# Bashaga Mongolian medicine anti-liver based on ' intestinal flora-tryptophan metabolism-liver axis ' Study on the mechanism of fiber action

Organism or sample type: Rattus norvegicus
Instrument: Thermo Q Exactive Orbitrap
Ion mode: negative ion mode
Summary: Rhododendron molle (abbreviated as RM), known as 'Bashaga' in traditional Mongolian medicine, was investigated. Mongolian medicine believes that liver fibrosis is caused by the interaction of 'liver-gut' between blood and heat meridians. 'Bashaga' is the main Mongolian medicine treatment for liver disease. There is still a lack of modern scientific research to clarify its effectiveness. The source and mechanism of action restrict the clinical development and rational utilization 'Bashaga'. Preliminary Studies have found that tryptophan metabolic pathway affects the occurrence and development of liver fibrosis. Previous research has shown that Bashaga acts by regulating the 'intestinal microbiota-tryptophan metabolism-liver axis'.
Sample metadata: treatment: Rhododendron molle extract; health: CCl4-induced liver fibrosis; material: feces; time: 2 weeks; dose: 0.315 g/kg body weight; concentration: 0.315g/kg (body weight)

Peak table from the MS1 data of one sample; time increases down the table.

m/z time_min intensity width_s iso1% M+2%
241.1804 7.75 6.2e4 20 - -
705.4330 7.75 5.3e4 31 - -
432.3198 7.75 4.8e4 26 - -
320.8859 7.75 4.6e4 39 - -
513.3241 7.75 3.8e4 11 - -
222.9129 7.75 3.6e4 55 - -
314.8172 7.75 3.4e4 13 - -
401.0875 7.75 3.0e4 26 - -
323.2225 7.79 4.8e5 9 17 -
207.9178 7.79 2.6e5 105 - -
463.3435 7.79 2.5e5 11 25 -
537.3247 7.79 1.8e5 15 35 -
519.2419 7.79 1.2e5 9 - -
178.8330 7.79 1.1e5 87 - -
237.2219 7.79 1.0e5 9 - -
569.4052 7.79 7.4e4 11 - -
427.2848 7.79 5.0e4 9 - -
481.2977 7.79 4.5e4 22 - -
555.3346 7.79 4.3e4 42 - -
335.2226 7.79 4.0e4 20 - -
415.2486 7.79 3.7e4 22 - -
180.8301 7.79 3.6e4 33 - -
577.3736 7.79 3.4e4 18 - -
111.0186 7.79 3.2e4 28 - -
389.9211 7.79 3.0e4 20 - -
478.2936 7.82 4.0e5 11 29 -
396.0922 7.82 3.4e5 9 16 49
371.1525 7.82 3.2e5 9 27 -
432.0692 7.82 1.3e5 9 - -
339.2149 7.82 1.2e5 11 - -
434.0662 7.82 1.1e5 13 - -
176.8359 7.82 1.1e5 83 - -
423.1115 7.82 9.9e4 11 - -
406.1214 7.82 8.7e4 9 - -
445.3322 7.82 8.6e4 37 41 -
354.1502 7.82 7.4e4 15 - -
390.1269 7.82 6.2e4 9 - -
249.8484 7.82 6.2e4 63 - -
473.2906 7.82 6.1e4 31 - -
416.1500 7.82 5.2e4 13 - -
195.1382 7.82 5.1e4 105 - -
517.0822 7.82 5.1e4 13 - -
439.1385 7.82 5.0e4 13 - -
456.1306 7.82 4.8e4 13 - -
365.2694 7.82 4.6e4 24 - -
494.3198 7.82 4.3e4 35 - -
557.3207 7.86 3.3e5 7 - -
480.3091 7.86 1.3e5 9 - -
171.0189 7.86 9.1e4 174 - -
421.2954 7.86 6.3e4 37 - -
571.3272 7.86 5.4e4 18 - -
536.1130 7.86 4.6e4 15 - -
477.3583 7.90 4.2e5 50 - -
221.8418 7.90 1.1e5 53 - -
232.8581 7.90 7.6e4 83 - -
127.8689 7.90 7.5e4 68 - -
246.8947 7.90 5.6e4 87 - -
249.8916 7.90 5.0e4 63 - -
511.2725 7.90 4.4e4 31 - -
246.8638 7.90 3.7e4 35 - -
176.0343 7.90 3.6e4 31 - -
291.1964 7.93 2.3e5 9 - -
336.8585 7.93 1.7e5 68 - -
499.2730 7.93 1.5e5 15 - -
453.3007 7.93 1.2e5 15 - -
436.0679 7.93 1.2e5 9 - -
307.8557 7.93 1.1e5 66 - -
215.8679 7.93 1.0e5 48 - -
324.8457 7.93 8.9e4 61 - -
327.1997 7.93 8.5e4 9 - -
207.9304 7.93 4.1e4 48 - -
507.3322 7.97 2.2e5 20 - -
580.3273 7.97 2.1e5 20 - -
659.5095 7.97 1.2e5 13 50 -
495.2781 7.97 7.6e4 35 36 -
257.2119 7.97 7.0e4 11 - -
308.8636 7.97 5.7e4 59 - -
297.8269 7.97 5.4e4 53 - -
497.3478 7.97 4.9e4 50 - -
352.8533 7.97 3.9e4 24 - -
353.8486 7.97 3.5e4 35 - -
196.9256 7.97 3.2e4 50 - -
389.2695 8.00 5.5e5 9 - -
471.3471 8.00 4.8e5 9 35 -
491.2096 8.00 3.2e5 9 - -
349.2381 8.00 2.7e5 13 - -
438.2623 8.00 2.0e5 9 - -
313.2382 8.00 1.9e5 9 - -
474.3307 8.00 1.9e5 11 - -
540.3533 8.00 1.9e5 26 33 -
315.2539 8.00 1.8e5 15 - -
598.2990 8.00 1.7e5 11 - -
307.1911 8.00 1.5e5 9 - -
583.3349 8.00 1.4e5 9 - -
229.9154 8.00 1.3e5 9 - -
556.3483 8.00 1.2e5 11 - -
548.3408 8.00 1.2e5 9 - -
542.3690 8.00 1.2e5 7 - -
191.9453 8.00 1.1e5 42 - -
463.3790 8.00 1.1e5 20 34 -
182.9183 8.00 1.0e5 65 - -
417.2642 8.00 1.0e5 9 - -
617.2774 8.00 9.7e4 9 - -
303.1997 8.00 9.6e4 13 - -
455.2416 8.00 9.5e4 11 - -
362.8750 8.00 9.1e4 22 - -
356.0469 8.00 8.8e4 46 - -
535.3091 8.00 8.8e4 15 - -
395.1521 8.00 8.3e4 9 - -
328.0520 8.00 8.2e4 11 - -
235.9256 8.00 7.7e4 120 - -
539.3359 8.00 7.6e4 7 - -
623.3239 8.00 7.6e4 9 - -
420.0925 8.00 6.8e4 9 - -
185.9252 8.00 6.7e4 18 - -
541.3170 8.00 6.7e4 18 - -
554.3324 8.00 6.3e4 37 - -
533.3462 8.00 6.2e4 13 - -
513.3226 8.00 6.0e4 11 - -
517.3521 8.00 5.6e4 11 - -
537.3790 8.00 5.5e4 50 - -
297.1526 8.00 5.0e4 11 - -
374.2444 8.00 4.9e4 11 - -
523.2724 8.00 4.7e4 39 - -
195.9968 8.00 4.5e4 15 - -
483.2734 8.00 3.3e4 22 - -
145.9406 8.00 3.2e4 22 - -
622.4392 8.00 3.0e4 18 - -
731.4003 8.04 1.7e5 9 - -
488.2647 8.04 1.6e5 7 - -
478.3616 8.04 1.1e5 50 - -
425.2696 8.04 1.1e5 9 - -
199.8859 8.04 5.5e4 44 - -
473.3632 8.04 4.5e4 13 - -
375.2005 8.04 3.9e4 20 - -
252.9159 8.04 3.5e4 94 - -
483.3111 8.08 3.3e5 11 31 -
501.3216 8.08 2.8e5 11 - -
517.3158 8.08 2.4e5 11 38 -
616.1574 8.08 2.0e5 7 - -
601.2469 8.08 1.8e5 9 - -
624.3506 8.08 1.6e5 9 - -
618.1534 8.08 1.5e5 7 - -
539.3005 8.08 1.4e5 18 55 -
343.2485 8.08 8.3e4 13 - -
617.2403 8.08 6.4e4 9 - -
490.3250 8.08 6.0e4 15 - -
447.2752 8.08 5.8e4 22 - -
459.3489 8.08 5.6e4 13 - -
262.8581 8.08 3.5e4 33 - -
454.3254 8.08 3.1e4 31 - -
405.3006 8.11 5.7e5 9 26 -
725.3959 8.11 1.1e5 11 - -
564.3326 8.11 1.1e5 11 - -
417.3008 8.15 3.5e5 9 - -
102.9474 8.15 2.2e5 113 - -
289.1807 8.15 2.2e5 9 - -
443.3162 8.15 1.1e5 63 - -
353.2694 8.15 1.1e5 13 - -
639.3948 8.15 9.2e4 9 - -
504.2709 8.15 6.5e4 9 - -
157.8618 8.15 5.5e4 103 - -
225.8967 8.15 5.3e4 79 - -
453.2646 8.15 4.9e4 17 - -
431.2798 8.15 3.9e4 26 - -
401.2692 8.15 3.7e4 15 - -
335.2590 8.19 3.8e5 9 - -
221.1541 8.19 2.1e5 9 - -
447.3478 8.19 1.7e5 13 41 -
683.3849 8.19 9.1e4 20 57 -
524.3129 8.19 7.7e4 13 - -
251.8456 8.19 3.7e4 59 - -
466.2932 8.22 1.1e5 11 - -
603.4260 8.22 6.1e4 22 - -
445.3320 8.26 3.1e5 13 28 -
361.2383 8.26 2.8e5 11 - -
243.1961 8.26 2.1e5 9 - -
489.3585 8.26 1.9e5 68 34 -
385.2365 8.26 1.8e5 9 - -
463.1788 8.26 1.7e5 9 - -
163.9277 8.26 1.6e5 72 - -
623.4520 8.26 1.4e5 74 39 -
293.2484 8.26 1.2e5 11 - -
583.3366 8.26 1.2e5 11 - -
568.2172 8.26 1.1e5 9 - -
341.2151 8.26 1.0e5 11 - -
371.1528 8.26 9.7e4 11 - -
700.9069 8.26 9.5e4 44 - -
469.2957 8.26 7.2e4 13 - -
513.2887 8.26 7.1e4 28 - -
485.2904 8.26 7.0e4 13 - -
548.2867 8.26 5.5e4 9 - -
234.8552 8.26 5.2e4 83 - -
582.1959 8.26 4.5e4 13 - -
698.9096 8.30 2.9e5 42 - -
503.3377 8.30 2.5e5 11 34 -
240.9016 8.30 2.2e5 68 - -
463.3430 8.30 2.0e5 31 49 -
437.3116 8.30 1.6e5 9 - -
561.3270 8.30 1.5e5 13 - -
433.2954 8.30 1.3e5 13 - -
287.2225 8.30 1.2e5 9 - -
455.2416 8.30 1.2e5 13 - -
337.2383 8.30 1.1e5 24 - -
405.2644 8.30 1.1e5 11 - -
506.3579 8.30 8.9e4 15 - -
244.8964 8.30 8.4e4 92 - -
532.9249 8.30 7.6e4 48 - -
724.9085 8.30 7.6e4 31 - -
468.2964 8.30 5.2e4 20 - -
197.9055 8.30 4.9e4 48 - -
472.8333 8.30 4.5e4 33 - -
432.3195 8.30 4.2e4 15 - -
538.3374 8.30 3.5e4 11 - -
116.0241 8.30 3.5e4 20 - -
550.3833 8.30 3.2e4 11 - -
576.3326 8.33 4.7e5 13 - -
537.2888 8.33 4.1e5 26 30 -
493.3011 8.33 3.0e5 9 31 -
602.1786 8.33 2.5e5 9 - -
604.1743 8.33 2.4e5 9 - -
419.2799 8.33 1.8e5 17 31 -
247.1700 8.33 1.6e5 9 - -
524.3347 8.33 1.6e5 9 - -
406.3041 8.33 1.4e5 13 - -
399.2535 8.33 1.0e5 9 - -
655.4781 8.33 8.8e4 39 - -
180.8986 8.33 8.4e4 107 - -
338.8588 8.33 5.7e4 92 - -
209.8331 8.33 5.0e4 96 - -
519.3684 8.33 4.4e4 57 - -
377.2708 8.33 4.1e4 15 - -
347.2589 8.37 1.6e5 11 - -
207.8359 8.37 1.4e5 100 - -
125.8719 8.37 1.3e5 83 - -
521.3478 8.37 1.2e5 15 - -
217.8649 8.37 7.1e4 44 - -
521.3268 8.37 4.0e4 39 - -
619.4205 8.37 3.9e4 65 - -
375.2539 8.41 5.7e5 20 24 -
471.3477 8.41 3.9e5 9 - -
245.9030 8.41 5.8e4 81 - -
469.2584 8.41 5.7e4 11 - -
242.8871 8.41 4.7e4 59 - -
163.8458 8.41 4.6e4 96 - -
161.8488 8.41 4.2e4 76 - -
259.8774 8.41 3.9e4 20 - -
295.7361 8.41 3.9e4 35 - -
321.2432 8.41 3.7e4 44 - -
466.2932 8.44 2.6e5 11 22 -
335.2203 8.44 2.4e5 7 - -
265.2171 8.44 2.1e5 24 22 -
317.2152 8.44 1.2e5 9 - -
469.3318 8.44 1.1e5 11 - -
387.2538 8.44 6.0e4 13 - -
343.2851 8.44 5.0e4 11 - -
438.2624 8.44 3.7e4 9 - -
331.2309 8.48 2.9e5 9 - -
536.1314 8.48 2.4e5 9 - -
538.1282 8.48 2.4e5 9 - -
439.2848 8.48 1.7e5 9 - -
389.2696 8.48 1.1e5 13 - -
494.1894 8.48 9.8e4 15 - -
504.2184 8.48 9.5e4 15 39 -
475.2154 8.48 9.5e4 13 - -
440.1501 8.48 9.1e4 11 - -
255.1960 8.48 8.4e4 11 - -
598.2995 8.48 7.8e4 11 - -
177.8437 8.48 6.3e4 20 - -
179.8408 8.48 6.2e4 17 - -
298.2399 8.48 5.7e4 9 - -
459.1560 8.48 5.2e4 13 - -
396.1608 8.48 4.5e4 9 - -
355.1186 8.48 3.9e4 9 - -
656.4808 8.48 3.8e4 39 - -
420.1128 8.48 3.8e4 15 - -
241.7930 8.48 3.7e4 81 - -
365.2305 8.51 5.4e5 11 23 -
293.2121 8.51 4.6e5 17 - -
329.2153 8.51 4.0e5 20 23 -
458.0848 8.51 3.4e5 11 - -
460.0816 8.51 3.2e5 11 19 28
475.3429 8.51 2.6e5 35 31 -
380.1657 8.51 2.5e5 13 24 -
485.3264 8.51 2.2e5 11 40 -
416.1423 8.51 2.1e5 13 24 -
432.1369 8.51 1.7e5 15 - -
482.1455 8.51 1.6e5 9 - -
465.1557 8.51 1.4e5 11 - -
449.1268 8.51 1.4e5 22 26 35
495.3145 8.51 1.4e5 15 34 -
491.3740 8.51 1.2e5 17 - -
433.2179 8.51 1.1e5 11 - -
497.0929 8.51 9.7e4 11 - -
426.1712 8.51 8.8e4 9 - -
543.0979 8.51 8.6e4 11 - -
442.1655 8.51 8.3e4 20 - -
479.1541 8.51 8.1e4 11 - -
398.2903 8.51 7.8e4 11 - -
445.1740 8.51 7.7e4 13 - -
414.1580 8.51 6.9e4 15 - -
481.2596 8.51 6.2e4 22 - -
426.1020 8.51 5.7e4 20 - -
560.0883 8.51 5.4e4 13 - -
438.1709 8.51 4.4e4 13 - -
267.1422 8.55 4.7e5 7 - -
601.4104 8.55 4.2e5 9 36 -
451.3426 8.55 2.9e5 11 25 -
461.3636 8.55 2.0e5 22 34 -
390.2641 8.55 1.5e5 9 - -
459.3482 8.55 1.4e5 17 - -
439.2156 8.55 1.0e5 11 - -
495.3689 8.55 6.5e4 11 - -
608.3349 8.55 5.7e4 9 - -
514.3383 8.55 5.6e4 20 - -
367.2849 8.55 4.5e4 11 - -
297.7331 8.55 4.1e4 39 - -
796.5326 8.55 4.0e4 87 - -
566.2457 8.55 3.5e4 11 - -
433.3319 8.59 3.0e5 11 32 -
483.3113 8.59 1.8e5 11 - -
285.2433 8.59 1.3e5 11 - -
444.3115 8.59 1.1e5 13 - -
277.1442 8.59 1.0e5 13 - -
477.3582 8.62 4.9e5 15 30 -
363.2751 8.62 4.9e5 9 23 -
470.3116 8.62 2.5e5 9 - -
709.4010 8.62 1.9e5 11 - -
532.1811 8.62 1.7e5 9 - -
410.3271 8.62 1.0e5 11 - -
215.8679 8.62 9.6e4 17 - -
475.3271 8.66 2.7e5 7 - -
401.2694 8.66 2.5e5 9 - -
607.3307 8.66 8.7e4 15 - -
419.3163 8.66 7.3e4 13 - -
472.8332 8.66 5.5e4 15 - -
521.3842 8.66 5.4e4 50 - -
599.3945 8.66 4.9e4 13 - -
228.9042 8.66 4.4e4 76 - -
345.2447 8.66 3.8e4 17 - -
435.3480 8.66 3.7e4 17 - -
145.9405 8.66 3.3e4 24 - -
355.2310 8.66 3.3e4 17 - -
291.8812 8.66 3.1e4 20 - -
595.2364 8.70 2.5e5 9 - -
625.4679 8.70 2.1e5 30 38 -
216.8802 8.70 2.0e5 39 - -
218.8758 8.70 1.4e5 70 - -
226.9085 8.70 9.7e4 96 - -
554.3457 8.70 8.9e4 9 - -
610.3374 8.70 8.0e4 11 - -
519.3161 8.70 7.9e4 20 - -
578.2459 8.70 7.0e4 9 - -
220.8724 8.70 6.7e4 50 - -
289.8841 8.70 5.0e4 48 - -
553.3742 8.70 4.9e4 13 - -
549.3790 8.70 4.7e4 70 - -
494.1057 8.70 4.5e4 48 - -
421.2955 8.70 3.9e4 20 - -
472.3152 8.70 3.5e4 30 - -
564.3324 8.73 5.1e5 11 36 -
445.3319 8.73 2.9e5 11 34 -
389.2695 8.73 1.8e5 24 32 -
441.3006 8.73 1.1e5 11 - -
627.3277 8.73 5.7e4 13 - -
467.2818 8.73 3.5e4 20 - -
584.2121 8.77 2.6e5 9 - -
505.3530 8.77 2.3e5 17 - -
578.3267 8.77 2.2e5 6 - -
405.3007 8.77 1.3e5 15 30 -
155.8644 8.77 1.1e5 132 - -
533.2575 8.77 8.4e4 13 - -
551.3947 8.77 7.4e4 74 - -
215.0010 8.77 3.0e4 28 - -
182.8957 8.77 3.0e4 17 - -
243.1961 8.80 4.6e5 9 - -
487.3059 8.80 1.0e5 11 - -
492.1085 8.80 6.0e4 52 - -
507.3166 8.84 5.6e5 15 32 -
440.2649 8.84 5.0e5 6 - -
502.1341 8.84 4.7e5 6 - -
445.2569 8.84 3.6e5 6 - -
462.2472 8.84 3.3e5 6 - -
538.1108 8.84 2.7e5 6 - -
460.1919 8.84 1.3e5 9 - -
545.3315 8.84 1.2e5 11 - -
524.3076 8.84 1.2e5 11 - -
618.1722 8.84 1.0e5 9 - -
605.2631 8.84 9.4e4 15 43 -
610.2968 8.84 7.2e4 6 - -
584.1922 8.84 6.5e4 9 - -
488.3454 8.84 4.0e4 13 - -
162.9126 8.84 3.4e4 56 - -
450.2681 8.88 5.9e5 9 27 -
470.3118 8.88 3.1e5 9 - -
513.2523 8.88 1.2e5 13 - -
582.1965 8.88 1.0e5 11 - -
305.1755 8.88 8.6e4 15 - -
475.2885 8.88 4.0e4 41 - -
627.4809 8.88 3.4e4 11 - -
